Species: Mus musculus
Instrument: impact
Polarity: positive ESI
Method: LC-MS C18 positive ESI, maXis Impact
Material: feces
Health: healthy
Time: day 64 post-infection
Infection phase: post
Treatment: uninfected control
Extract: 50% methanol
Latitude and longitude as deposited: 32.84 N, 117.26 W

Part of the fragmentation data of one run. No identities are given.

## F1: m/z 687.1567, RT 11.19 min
117.0943 [29.7], 175.1349 [27.7], 380.2470 [36.2], 389.2510 [41.3], 409.2684 [63.2], 438.2896 [61.2], 447.2927 [58.1], 467.3084 [56.9], 496.3312 [50.8], 496.8323 [27.8],
505.3345 [44.7], 525.3500 [32.8], 554.3737 [30.2], 563.3770 [38.8], 621.4182 [45.9], 679.4587 [47.6], 685.4520 [100.0]

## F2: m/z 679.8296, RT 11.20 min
117.0940 [32.3], 157.1059 [22.3], 175.1347 [37.0], 233.1771 [24.6], 313.2027 [27.0], 322.2053 [19.6], 331.2095 [21.5], 351.2253 [29.1], 371.2442 [28.2], 380.2456 [77.7],
389.2510 [62.0], 409.2673 [100.0], 409.7719 [40.3], 438.2871 [74.2], 438.7906 [54.7], 447.2939 [57.4], 448.2954 [19.8], 467.3093 [99.7], 467.8126 [54.1], 496.3288 [74.7],
496.8333 [43.9], 505.3354 [41.5], 525.3517 [54.7], 525.8525 [26.8], 554.3708 [29.8], 563.3751 [23.6], 583.3921 [20.9], 621.4178 [24.5]

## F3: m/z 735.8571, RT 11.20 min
117.0938 [27.8], 132.1058 [19.1], 157.1060 [15.0], 175.1334 [22.7], 186.1248 [13.4], 395.2520 [14.0], 409.2686 [14.0], 424.2632 [20.1], 438.2884 [14.7], 447.2935 [20.7],
496.3404 [13.8], 505.3340 [15.8], 621.4173 [14.6], 686.8052 [70.3], 687.1336 [100.0], 687.4730 [79.5], 687.8033 [36.3], 688.1432 [29.4], 696.7171 [16.1], 716.1532 [56.4],
716.4891 [61.8], 716.8228 [52.2], 717.1545 [16.9], 718.7178 [16.2], 718.9677 [13.4], 732.1638 [13.7], 733.1692 [15.2], 733.4885 [13.5]

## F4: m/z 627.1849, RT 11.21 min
226.9543 [33.6], 563.3745 [37.0], 624.4474 [94.5], 624.9499 [100.0], 625.4352 [41.2]

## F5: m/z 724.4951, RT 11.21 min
132.1040 [8.9], 686.8008 [6.8], 687.1368 [8.6], 701.4772 [85.9], 701.8132 [100.0], 702.1465 [66.7], 702.4838 [41.8], 702.8163 [14.6], 703.1527 [6.7], 707.9619 [4.9],
720.8264 [15.7], 721.1597 [19.0], 721.4960 [16.5], 721.8268 [9.5], 722.1555 [6.3]

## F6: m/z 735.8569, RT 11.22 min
117.0942 [11.3], 157.1246 [11.4], 175.1343 [19.0], 226.9498 [17.3], 233.1754 [12.1], 366.2276 [11.8], 389.2487 [13.8], 395.2506 [14.5], 409.2668 [13.3], 424.2695 [12.6],
438.2864 [19.0], 438.7824 [13.0], 447.2951 [13.7], 453.2954 [13.4], 467.3047 [12.0], 482.3093 [13.4], 505.3333 [11.5], 511.3395 [17.9], 525.3516 [15.1], 621.4136 [20.9],
679.4575 [15.9], 686.8027 [48.5], 687.1371 [92.0], 687.4683 [100.0], 687.8021 [32.9], 716.1512 [42.6], 716.4902 [33.7], 716.8221 [27.3]

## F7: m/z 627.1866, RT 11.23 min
216.9253 [32.7], 226.9521 [25.7], 624.4130 [44.8], 624.4518 [63.2], 624.9432 [100.0]

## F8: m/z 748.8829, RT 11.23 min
117.0946 [35.6], 402.2619 [40.2], 409.2677 [36.8], 417.2688 [35.9], 438.2860 [31.9], 446.2894 [43.9], 447.2885 [34.1], 467.3034 [35.4], 475.3101 [49.0], 496.3304 [35.3],
504.3308 [42.6], 505.3357 [39.0], 533.3464 [40.2], 563.3809 [63.2], 679.4559 [39.0], 686.8047 [64.7], 687.1387 [87.5], 687.4762 [53.2], 695.4528 [32.7], 701.4722 [45.8],
701.8124 [61.7], 702.1460 [32.5], 702.4828 [33.7], 745.1682 [74.1], 745.5007 [100.0], 745.8388 [77.0], 746.1729 [37.5], 746.5049 [35.8]

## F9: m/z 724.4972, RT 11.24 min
132.1045 [13.9], 409.2644 [4.5], 424.2766 [4.6], 447.2955 [6.9], 686.7989 [12.0], 687.1393 [10.5], 687.4688 [6.8], 701.4808 [79.8], 701.8129 [100.0], 702.1477 [59.6],
702.4843 [42.5], 702.8153 [10.5], 703.1477 [6.8], 707.7167 [5.1], 720.8245 [51.0], 721.1603 [68.2], 721.4932 [48.7], 721.8266 [25.8], 722.1609 [13.1], 722.4868 [4.6]

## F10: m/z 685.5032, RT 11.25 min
117.0934 [31.3], 175.1347 [38.1], 186.1270 [31.1], 313.1999 [33.3], 380.2466 [62.7], 389.2513 [66.6], 409.2670 [96.0], 409.7715 [35.8], 438.2859 [94.2], 438.7902 [50.5],
447.2931 [100.0], 467.3087 [65.4], 467.8086 [38.4], 496.3299 [71.8], 496.8310 [40.7], 505.3337 [52.9], 525.3516 [63.7], 525.8540 [32.9], 554.3703 [43.7], 563.3755 [64.5],
621.4168 [78.8], 679.4601 [89.1], 680.4653 [44.4], 682.4663 [34.9]

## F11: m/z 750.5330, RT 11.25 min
175.1361 [33.6], 313.1987 [36.9], 388.2381 [33.0], 417.2634 [42.9], 438.2891 [39.8], 447.2976 [46.8], 467.3100 [44.1], 475.3084 [57.8], 496.3350 [39.3], 505.3327 [33.4],
533.3472 [38.1], 562.3745 [47.4], 679.4608 [37.1], 686.8018 [72.5], 687.1393 [100.0], 687.4730 [68.9], 735.8430 [40.1], 737.5011 [38.6]

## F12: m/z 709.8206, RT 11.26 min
686.8032 [84.3], 687.1382 [100.0], 687.4743 [65.3], 687.8068 [33.0], 688.1423 [13.6], 688.4730 [4.5], 706.1508 [5.6], 706.4839 [6.2], 706.8221 [5.7], 707.4696 [7.2],
707.7195 [9.0], 707.9704 [8.0], 708.2236 [5.2]

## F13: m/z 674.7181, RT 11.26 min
87.0485 [44.1], 99.0836 [36.9], 108.0893 [53.2], 115.0778 [28.4], 117.0935 [72.3], 175.1356 [65.1], 233.1765 [36.3], 313.1982 [31.1], 331.2142 [36.0], 351.2254 [35.0],
371.2404 [40.5], 380.2479 [45.1], 389.2493 [67.8], 409.2684 [80.5], 409.7713 [48.4], 438.2891 [74.7], 438.7883 [31.9], 447.2919 [87.1], 467.3070 [100.0], 496.3312 [68.6],
496.8353 [38.3], 505.3349 [60.9], 525.3486 [28.5], 554.3690 [31.2], 563.3796 [55.6], 621.4151 [64.4], 671.1942 [54.8], 671.4474 [29.5]

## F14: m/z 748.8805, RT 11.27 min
157.1227 [29.8], 388.2463 [28.1], 389.2499 [56.1], 409.2646 [42.0], 417.2663 [47.9], 438.2900 [46.2], 446.2887 [79.8], 446.7881 [27.3], 447.2993 [49.6], 467.3086 [30.2],
475.3057 [52.7], 496.3308 [31.5], 504.3335 [46.2], 505.3318 [27.7], 562.3654 [50.6], 563.3726 [31.7], 591.3895 [31.5], 621.4140 [39.3], 686.8014 [100.0], 687.1335 [58.6],
687.4742 [43.5], 701.4817 [41.0], 737.4965 [33.4], 745.1699 [79.2], 745.4981 [75.2], 745.8464 [71.6], 746.1714 [57.8], 746.5037 [37.2]

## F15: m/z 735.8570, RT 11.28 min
117.0948 [40.2], 380.2474 [25.7], 395.2526 [35.4], 409.2664 [27.7], 424.2693 [27.6], 438.2869 [39.0], 447.2927 [52.6], 453.2923 [24.4], 467.3128 [29.6], 482.3135 [62.0],
496.3351 [25.5], 505.3354 [28.9], 511.3370 [29.0], 540.3577 [34.8], 686.8038 [77.6], 687.1403 [100.0], 687.4761 [71.0], 687.8049 [38.3], 709.4661 [25.8], 732.9807 [28.0],
733.2402 [26.6], 733.4877 [39.9]

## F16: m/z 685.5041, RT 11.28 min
117.0936 [44.7], 175.1355 [34.3], 186.1265 [37.8], 351.2271 [40.7], 371.2407 [35.5], 380.2464 [71.2], 389.2523 [76.1], 409.2663 [89.1], 409.7728 [41.5], 438.2877 [92.1],
438.7900 [43.7], 447.2934 [100.0], 467.3104 [90.7], 467.8106 [45.2], 496.3299 [66.8], 496.8289 [38.8], 505.3339 [77.1], 525.3522 [74.4], 525.8536 [34.1], 554.3705 [40.4],
563.3755 [64.6], 621.4179 [65.8], 622.4237 [33.6], 679.4592 [93.8], 680.4619 [41.7], 682.4671 [32.2]

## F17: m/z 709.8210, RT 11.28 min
686.8032 [89.1], 687.1381 [100.0], 687.4726 [73.3], 687.8074 [36.8], 688.1432 [12.4], 688.4778 [4.1], 706.1494 [9.5], 706.4839 [19.8], 706.8175 [13.2], 707.1581 [6.0],
707.4713 [9.1], 707.7169 [10.2], 707.9651 [11.5], 708.2183 [5.0]

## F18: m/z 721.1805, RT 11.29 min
108.0892 [9.2], 115.0757 [9.6], 118.0926 [10.0], 132.1059 [16.0], 175.1342 [14.0], 233.1741 [9.3], 438.2882 [15.8], 447.2871 [9.6], 460.3063 [16.9], 467.3076 [10.3],
467.8067 [9.8], 505.3365 [14.1], 621.4246 [10.4], 679.4664 [13.3], 686.8019 [11.1], 701.4819 [100.0], 701.8110 [97.2], 702.1464 [60.4], 702.4750 [20.9], 702.8066 [10.1],
717.4940 [25.2], 717.8175 [10.5], 717.9894 [11.5], 718.4796 [22.8], 718.7254 [37.4], 718.9750 [29.6], 719.2281 [25.4], 719.4570 [12.5]

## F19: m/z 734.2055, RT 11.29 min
380.2504 [25.7], 389.2480 [25.7], 419.2537 [26.3], 424.2762 [41.9], 447.2920 [20.0], 453.2939 [31.8], 453.7975 [25.9], 467.3115 [25.7], 482.3138 [25.3], 482.8212 [20.9],
489.3139 [18.3], 505.3346 [23.6], 511.3383 [34.3], 525.3486 [21.0], 540.8544 [21.9], 651.4298 [20.0], 679.4574 [31.2], 686.8016 [100.0], 687.1357 [93.6], 687.4692 [64.0],
687.8051 [28.1], 688.1397 [21.2], 709.4698 [28.1], 730.8312 [25.2], 731.1604 [35.4], 731.5040 [25.9]

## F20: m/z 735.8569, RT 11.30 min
117.0930 [30.6], 424.2727 [28.7], 424.7757 [26.7], 438.2868 [43.1], 453.2938 [37.3], 467.3117 [38.3], 496.3298 [27.2], 511.3345 [30.4], 525.3524 [36.2], 593.3849 [28.5],
621.4244 [26.4], 679.4603 [26.6], 686.8045 [61.6], 687.1387 [100.0], 687.4733 [45.5], 687.8086 [36.5], 733.2360 [64.5], 733.4895 [41.5], 733.7363 [43.8]

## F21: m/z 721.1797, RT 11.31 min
117.0944 [17.9], 132.1044 [23.9], 175.1379 [13.0], 371.2364 [13.1], 389.2500 [17.6], 402.2582 [17.9], 409.2697 [19.8], 438.2886 [17.4], 447.2917 [23.6], 460.3039 [14.4],
467.3099 [13.3], 496.3353 [12.9], 496.8363 [17.1], 505.3376 [12.7], 525.3581 [21.1], 563.3685 [13.9], 621.4185 [17.4], 679.4481 [13.4], 701.4827 [100.0], 701.8101 [51.2],
702.1426 [22.2], 702.4788 [23.7], 702.8168 [13.5], 703.4727 [14.2], 718.4705 [31.3], 718.7264 [35.8], 718.9706 [41.5], 719.2270 [18.1]

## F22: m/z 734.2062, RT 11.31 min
366.2338 [35.6], 389.2495 [29.2], 424.2773 [39.6], 424.7743 [27.3], 438.7906 [27.1], 447.2978 [42.6], 453.2952 [34.6], 453.7997 [31.7], 477.3075 [31.2], 482.3159 [39.5],
496.3249 [35.4], 505.3352 [27.5], 511.3377 [48.1], 540.3578 [29.8], 563.3769 [29.9], 569.3755 [31.8], 621.4203 [40.3], 679.4577 [28.4], 686.8009 [76.5], 687.1359 [100.0],
687.4701 [59.5], 709.4739 [31.8], 730.8353 [26.2], 731.1658 [40.0]

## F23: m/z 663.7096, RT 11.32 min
380.2411 [32.5], 403.2568 [46.0], 432.2678 [44.7], 490.3062 [34.6], 507.3232 [37.8], 635.8964 [34.2], 657.4299 [37.0], 660.1442 [36.6], 660.1955 [55.7], 660.4379 [100.0],
660.6819 [98.8], 660.9352 [31.7], 661.4174 [36.2], 661.4642 [48.4]

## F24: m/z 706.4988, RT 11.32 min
686.7140 [4.4], 686.8033 [100.0], 687.1367 [90.4], 687.4698 [52.1], 687.8047 [23.5], 688.1454 [5.6], 702.8133 [8.1], 703.1548 [4.0], 703.2225 [6.7], 703.4785 [7.1]

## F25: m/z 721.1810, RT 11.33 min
99.0829 [26.1], 117.0946 [30.2], 132.1053 [36.0], 233.1754 [26.0], 313.2008 [49.6], 389.2513 [28.2], 402.2568 [24.2], 409.2632 [29.3], 431.2811 [44.8], 438.2905 [30.8],
447.2956 [29.7], 467.3108 [33.2], 489.3224 [34.2], 496.3323 [27.6], 525.3491 [24.5], 547.3647 [34.2], 607.4116 [28.5], 621.4225 [44.1], 679.4678 [30.0], 686.8052 [28.2],
701.4822 [78.8], 701.8084 [100.0], 702.1462 [27.8], 702.4809 [49.4], 718.4778 [49.1], 718.7215 [48.3], 718.9777 [44.9], 719.4749 [35.6]

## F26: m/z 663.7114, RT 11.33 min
177.1143 [61.9], 226.9497 [88.7], 403.2531 [55.0], 425.2653 [92.5], 467.2950 [48.1], 468.3024 [70.0], 504.3284 [49.4], 526.3239 [83.1], 621.4169 [61.2], 642.4174 [47.5],
659.3812 [47.5], 660.1852 [94.4], 660.4408 [100.0], 660.6909 [61.9], 661.4283 [90.6]

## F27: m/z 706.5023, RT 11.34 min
685.9615 [4.2], 686.8041 [93.5], 687.1389 [100.0], 687.4734 [47.0], 687.8079 [21.0], 688.1447 [7.5], 702.8093 [6.8], 702.9788 [6.6], 703.1456 [4.9], 703.2235 [8.0],
703.4727 [6.9], 703.7272 [6.0]

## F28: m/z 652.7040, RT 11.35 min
275.1475 [19.8], 468.3030 [19.1], 634.4496 [17.6], 648.9294 [19.8], 649.1812 [54.1], 649.4336 [100.0], 649.6871 [45.9], 649.7647 [19.8], 649.9367 [33.1], 650.4371 [31.7]

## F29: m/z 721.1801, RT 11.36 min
117.0951 [79.9], 375.2343 [52.7], 380.2502 [78.8], 402.2600 [98.0], 402.7626 [61.1], 409.2652 [94.9], 431.2822 [64.4], 433.2774 [72.2], 438.2868 [79.7], 438.7910 [62.2],
447.2936 [51.9], 460.3006 [94.0], 460.8064 [56.9], 467.3102 [100.0], 467.8075 [65.3], 489.8267 [59.8], 496.3336 [55.8], 518.3468 [61.6], 563.3764 [54.5], 679.4568 [68.6],
701.4753 [74.4], 701.8099 [78.1], 702.1432 [58.0], 718.4741 [56.1], 719.4822 [53.8]

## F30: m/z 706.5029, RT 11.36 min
117.0941 [6.4], 175.1350 [4.5], 313.2021 [4.9], 380.2509 [5.3], 389.2498 [4.7], 409.2691 [5.1], 438.2907 [4.7], 447.2941 [8.1], 467.3051 [11.1], 467.8131 [4.3],
496.3307 [6.8], 496.8282 [4.6], 505.3343 [4.6], 525.3519 [6.0], 621.4216 [4.5], 679.4562 [4.4], 685.9547 [4.6], 686.8040 [95.6], 687.1385 [100.0], 687.4727 [61.7],
687.8098 [20.1], 688.1389 [10.2], 702.8123 [7.2], 702.9769 [4.1], 703.1541 [4.4], 703.2234 [9.4], 703.4805 [7.1], 703.7258 [8.4]

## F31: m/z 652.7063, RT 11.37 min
226.9527 [28.8], 396.2479 [28.1], 432.2807 [29.2], 454.2751 [31.6], 490.3084 [37.1], 569.8824 [26.4], 607.4139 [42.4], 638.1761 [29.9], 649.1027 [32.3], 649.1923 [68.0],
649.4326 [100.0], 649.6802 [51.1], 649.9324 [38.6], 650.4098 [26.7], 651.0629 [35.1]

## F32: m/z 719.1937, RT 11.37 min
117.0926 [59.1], 175.1343 [59.9], 186.1250 [75.0], 313.2003 [57.0], 380.2445 [58.8], 389.2520 [60.4], 402.2598 [85.9], 409.2715 [55.8], 431.2846 [66.7], 438.2877 [92.8],
447.2903 [57.3], 460.3018 [80.8], 460.8048 [59.9], 467.3094 [100.0], 467.8146 [65.5], 489.3206 [57.6], 491.3187 [52.2], 505.3305 [70.1], 525.3530 [54.7], 547.3623 [56.8],
621.4193 [87.0], 665.4455 [52.4], 679.4606 [84.4], 716.1541 [88.5], 716.4866 [98.2], 716.8266 [98.7], 717.2362 [63.9]

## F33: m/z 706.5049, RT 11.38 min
117.0942 [6.3], 175.1353 [8.8], 380.2488 [12.2], 389.2528 [8.1], 409.2667 [17.0], 438.2863 [15.6], 438.7921 [8.3], 447.2948 [12.2], 467.3086 [13.0], 467.8148 [9.9],
496.3309 [18.6], 496.8307 [8.9], 505.3362 [10.0], 525.3513 [11.4], 563.3740 [9.8], 621.4176 [7.9], 679.4532 [13.9], 680.4650 [6.4], 685.9568 [7.0], 686.8028 [100.0],
687.1360 [99.9], 687.4748 [50.5], 687.8054 [22.8], 688.1436 [12.2], 703.2249 [17.1], 703.4755 [25.6], 703.9786 [7.2]

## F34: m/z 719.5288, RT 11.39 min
117.0963 [67.5], 373.2420 [43.2], 380.2422 [57.0], 389.2505 [67.0], 409.2668 [52.3], 431.2775 [100.0], 438.2905 [50.3], 447.2921 [69.2], 460.2942 [52.1], 460.8047 [42.4],
467.3111 [57.4], 467.8127 [39.0], 489.3192 [57.4], 489.8248 [58.9], 496.3339 [88.6], 518.3417 [56.6], 525.3475 [49.5], 576.3848 [49.0], 621.4143 [41.8], 679.4606 [74.7],
716.4865 [53.7], 716.8223 [73.3], 717.2389 [39.4], 717.7385 [40.7]

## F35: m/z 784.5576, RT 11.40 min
226.9520 [41.7], 315.1930 [26.7], 408.2525 [22.6], 439.2724 [43.2], 447.2935 [35.4], 468.3066 [23.8], 496.8248 [23.2], 497.3211 [25.2], 526.3497 [22.3], 526.8463 [24.6],
555.3663 [34.5], 584.3821 [22.3], 584.8792 [26.7], 621.4183 [22.3], 706.1492 [29.0], 706.4844 [32.2], 706.8342 [29.6], 720.8268 [58.3], 721.1563 [90.7], 721.4955 [54.8],
735.3171 [22.0], 735.4925 [84.1], 735.8457 [100.0], 736.1721 [33.3], 736.5101 [51.9], 764.8508 [29.3], 765.1850 [27.5], 781.5234 [25.5]

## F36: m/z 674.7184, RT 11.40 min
166.1291 [72.7], 175.1352 [89.3], 186.1269 [52.6], 351.2245 [62.0], 371.2407 [62.0], 389.2511 [96.7], 409.2735 [84.0], 438.2882 [81.3], 447.2931 [54.7], 467.3102 [66.7],
487.3029 [54.0], 505.3349 [100.0], 547.3715 [54.7], 606.4055 [52.6], 621.4351 [53.3], 663.6939 [62.7], 671.4383 [54.7]

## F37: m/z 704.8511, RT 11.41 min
117.0937 [19.2], 175.1360 [15.8], 380.2455 [20.6], 389.2515 [24.8], 409.2660 [20.6], 438.2879 [31.7], 438.7881 [15.3], 447.2907 [33.2], 467.3092 [37.5], 496.3281 [25.1],
496.8343 [16.3], 505.3344 [32.6], 525.3575 [21.8], 554.3721 [18.8], 563.3808 [19.0], 621.4164 [18.1], 679.4601 [42.6], 685.7061 [15.4], 685.9540 [18.6], 686.8052 [52.0],
687.1364 [41.4], 687.4655 [23.5], 701.4810 [66.4], 701.8104 [100.0], 702.1485 [87.5], 702.4866 [35.8], 702.9777 [21.4], 703.2192 [24.9]

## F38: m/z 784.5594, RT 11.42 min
99.0847 [21.9], 117.0920 [23.9], 175.1350 [24.6], 410.2653 [26.1], 467.3152 [39.8], 467.8122 [27.6], 468.3004 [53.2], 491.3132 [23.6], 498.3300 [27.9], 505.3326 [24.6],
526.3388 [26.9], 555.3538 [23.1], 555.8641 [21.1], 563.3779 [23.1], 621.4149 [35.1], 679.4657 [27.9], 706.1486 [49.5], 706.4722 [26.6], 720.8240 [94.0], 721.1615 [100.0],
721.5007 [30.3], 735.5046 [57.0], 735.8347 [66.7], 736.1658 [41.3], 769.5153 [36.3], 781.5330 [25.6], 782.5189 [22.1], 783.0316 [26.9]

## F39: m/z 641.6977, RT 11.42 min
176.0696 [44.0], 490.8077 [50.0], 533.3526 [40.1], 637.9301 [43.6], 638.1781 [100.0], 638.4248 [63.4], 638.6691 [41.1], 638.7632 [41.1], 638.9333 [59.4], 639.1718 [43.6]

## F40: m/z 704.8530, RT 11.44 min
186.1270 [36.5], 351.2271 [33.0], 380.2498 [55.4], 380.7478 [27.0], 389.2507 [48.6], 409.2682 [79.2], 409.7667 [27.3], 438.2882 [72.4], 438.7896 [43.6], 447.2937 [63.7],
467.3071 [57.0], 467.8115 [31.3], 496.3302 [71.8], 496.8307 [28.3], 505.3360 [48.9], 525.3516 [36.8], 525.8513 [35.5], 554.3716 [33.5], 563.3789 [43.4], 621.4165 [61.4],
622.4219 [28.1], 679.4609 [49.5], 686.8039 [34.2], 687.1361 [32.6], 701.4800 [47.3], 701.8132 [100.0], 702.1512 [34.2], 703.2270 [33.3]

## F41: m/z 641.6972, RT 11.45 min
226.9513 [93.4], 410.2610 [87.8], 533.3498 [96.3], 548.8541 [100.0], 591.3879 [89.7], 638.1626 [71.0], 638.4110 [72.0], 639.4203 [77.6]

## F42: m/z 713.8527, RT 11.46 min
351.2259 [7.4], 373.2384 [8.8], 375.2360 [9.5], 380.2491 [10.5], 389.2512 [6.6], 409.2710 [13.0], 431.2781 [15.1], 431.7839 [7.3], 438.2829 [17.3], 447.2945 [8.4],
460.3042 [16.1], 467.3143 [16.0], 467.8129 [7.3], 489.3263 [13.4], 491.3181 [7.9], 496.3305 [15.6], 496.8276 [6.7], 518.3434 [9.9], 518.8503 [7.6], 687.4731 [7.1],
710.9692 [58.0], 711.2232 [100.0], 711.4761 [95.5], 711.7269 [50.1], 711.8123 [15.0], 711.9762 [24.1], 712.1547 [8.9], 712.2274 [11.0]

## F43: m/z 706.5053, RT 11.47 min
117.0940 [53.5], 351.2249 [48.2], 380.2472 [78.1], 389.2524 [60.2], 409.2677 [85.6], 438.2874 [100.0], 438.7891 [50.3], 447.2925 [97.0], 467.3092 [93.7], 467.8126 [51.9],
496.3306 [89.9], 496.8323 [40.9], 505.3351 [73.0], 525.3515 [79.2], 554.3727 [41.4], 563.3771 [51.3], 621.4150 [80.3], 679.4594 [77.1]

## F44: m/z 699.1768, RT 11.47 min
117.0944 [44.3], 175.1357 [25.6], 233.1758 [29.5], 313.2030 [24.6], 351.2285 [43.5], 371.2427 [24.7], 380.2477 [64.5], 380.7500 [32.1], 389.2512 [59.8], 409.2683 [89.8],
409.7688 [42.9], 438.2905 [92.7], 438.7907 [49.2], 447.2933 [64.9], 467.3090 [100.0], 467.8097 [50.6], 496.3294 [72.5], 496.8329 [45.3], 505.3364 [27.8], 525.3537 [49.4],
525.8513 [25.1], 554.3741 [31.3], 554.8716 [27.6], 583.3963 [29.1], 621.4111 [24.2], 679.4590 [21.5], 696.4606 [22.3], 696.7166 [35.5]

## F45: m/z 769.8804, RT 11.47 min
99.0827 [23.0], 157.1213 [27.3], 226.9533 [37.6], 233.1783 [21.6], 402.2598 [29.5], 409.2586 [24.1], 424.2742 [29.7], 438.2862 [40.3], 438.7939 [23.7], 446.2864 [28.8],
447.2929 [30.4], 475.3140 [23.7], 504.3234 [30.6], 533.3557 [28.8], 679.4653 [47.3], 687.1392 [19.6], 706.1541 [68.7], 706.4819 [100.0], 706.8160 [68.2], 707.1611 [31.8],
720.8230 [68.7], 721.1563 [89.6], 721.4958 [61.7], 721.8297 [50.7], 722.1668 [20.0], 737.5086 [32.0], 738.4904 [22.7], 755.1851 [29.3]

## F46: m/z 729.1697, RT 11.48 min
706.1501 [92.3], 706.4852 [100.0], 706.7545 [4.4], 706.8201 [78.6], 707.1548 [39.6], 707.4877 [17.1], 707.8268 [5.2], 711.2245 [4.1], 711.4841 [4.6], 726.4861 [4.2]

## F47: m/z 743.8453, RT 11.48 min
132.1046 [7.0], 700.4659 [4.4], 706.4716 [4.9], 720.8273 [89.6], 721.1609 [100.0], 721.4941 [72.9], 721.8292 [37.5], 722.1677 [12.1], 722.5038 [7.1], 740.1757 [9.3],
740.5054 [13.3], 740.8444 [12.7], 741.1645 [7.6]

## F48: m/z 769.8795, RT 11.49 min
117.0943 [23.7], 175.1346 [24.8], 405.2447 [29.8], 417.2660 [26.8], 431.2801 [26.5], 438.2941 [38.9], 447.2889 [32.1], 467.3148 [25.0], 475.3033 [20.2], 482.3093 [20.2],
489.3246 [22.4], 496.3312 [20.2], 504.3270 [35.3], 505.3328 [42.9], 533.3514 [27.0], 562.3649 [20.4], 569.3777 [21.5], 620.4166 [28.6], 706.1497 [100.0], 706.4831 [72.7],
706.8165 [33.8], 707.1653 [29.6], 720.8284 [62.4], 721.1572 [95.3], 721.4951 [64.9]

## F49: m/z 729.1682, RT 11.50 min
706.1515 [94.6], 706.4849 [100.0], 706.8192 [73.7], 707.1539 [38.3], 707.4910 [11.9]

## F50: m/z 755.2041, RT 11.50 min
172.1064 [8.4], 179.1210 [9.2], 366.2323 [9.6], 380.2434 [8.7], 424.2702 [18.1], 447.2836 [9.0], 453.2886 [8.3], 467.3194 [12.5], 482.3175 [10.5], 489.3199 [8.5],
495.3227 [9.7], 496.3333 [11.0], 511.3378 [11.9], 525.8559 [8.3], 569.3764 [13.8], 569.8804 [8.0], 706.1505 [69.9], 706.4839 [100.0], 706.8218 [69.0], 707.1595 [51.4],
707.4957 [9.8], 711.2304 [14.0], 735.5003 [22.7], 735.8411 [23.0], 736.1754 [22.7], 736.8427 [8.0], 752.5231 [12.6], 753.5007 [10.4]

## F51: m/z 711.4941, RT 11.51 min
117.0958 [6.0], 375.2386 [6.0], 380.2482 [4.2], 402.2607 [7.6], 402.7651 [4.6], 431.2665 [4.7], 433.2818 [5.6], 438.2936 [5.3], 460.2983 [5.6], 467.3099 [5.0],
489.3253 [10.3], 489.8228 [4.8], 547.3682 [5.0], 686.8039 [8.4], 687.1385 [9.9], 687.4644 [5.6], 692.4644 [4.8], 706.4813 [5.7], 706.8261 [6.4], 707.1578 [18.1],
707.4887 [29.5], 707.8233 [100.0], 708.1583 [35.1], 708.4877 [19.6], 708.8319 [6.2], 709.4892 [7.0], 709.7367 [13.9], 709.9927 [10.5]
